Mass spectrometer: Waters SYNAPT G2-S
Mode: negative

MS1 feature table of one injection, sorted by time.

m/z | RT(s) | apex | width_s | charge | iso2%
437.024 | 145 | 4.6e2 | 18 | - | -
272.880 | 145 | 4.5e2 | 8 | - | -
707.968 | 146 | 4.4e2 | 27 | - | -
425.992 | 147 | 6.0e2 | 6 | - | -
238.932 | 147 | 4.4e2 | 13 | - | -
436.020 | 148 | 2.4e3 | 34 | - | -
234.065 | 148 | 4.3e2 | 21 | - | -
504.007 | 149 | 1.3e3 | 30 | - | -
571.994 | 149 | 1.1e3 | 27 | 1 | -
497.991 | 149 | 9.3e2 | 34 | - | -
365.135 | 149 | 6.1e2 | 6 | - | -
691.067 | 149 | 5.7e2 | 16 | 1 | -
759.051 | 149 | 5.5e2 | 14 | - | -
368.033 | 150 | 3.3e3 | 35 | 1 | -
373.991 | 150 | 4.2e2 | 20 | - | -
284.030 | 150 | 4.2e2 | 14 | - | -
258.038 | 151 | 5.9e2 | 4 | - | -
300.046 | 152 | 1.7e3 | 35 | - | -
430.003 | 152 | 9.3e2 | 34 | - | -
144.045 | 152 | 7.5e2 | 6 | - | -
394.137 | 152 | 7.0e2 | 7 | - | -
742.157 | 152 | 5.8e2 | 15 | - | -
146.061 | 152 | 4.7e2 | 9 | - | -
377.111 | 152 | 4.6e2 | 7 | - | -
363.020 | 152 | 4.0e2 | 11 | - | -
525.086 | 153 | 1.5e3 | 5 | 1 | -
691.068 | 153 | 1.1e3 | 8 | 1 | -
263.996 | 153 | 7.2e2 | 19 | - | -
584.159 | 153 | 5.9e2 | 5 | - | -
547.068 | 153 | 5.1e2 | 9 | - | -
423.987 | 153 | 4.3e2 | 10 | - | -
428.140 | 153 | 4.0e2 | 6 | - | -
623.081 | 154 | 1.7e3 | 10 | 1 | -
481.089 | 154 | 1.6e3 | 8 | 1 | -
341.084 | 154 | 1.1e3 | 6 | - | -
310.002 | 154 | 1.1e3 | 16 | - | -
224.027 | 154 | 9.9e2 | 9 | - | -
359.984 | 154 | 8.4e2 | 25 | - | -
591.176 | 154 | 8.2e2 | 6 | - | -
759.059 | 154 | 4.8e2 | 12 | 1 | -
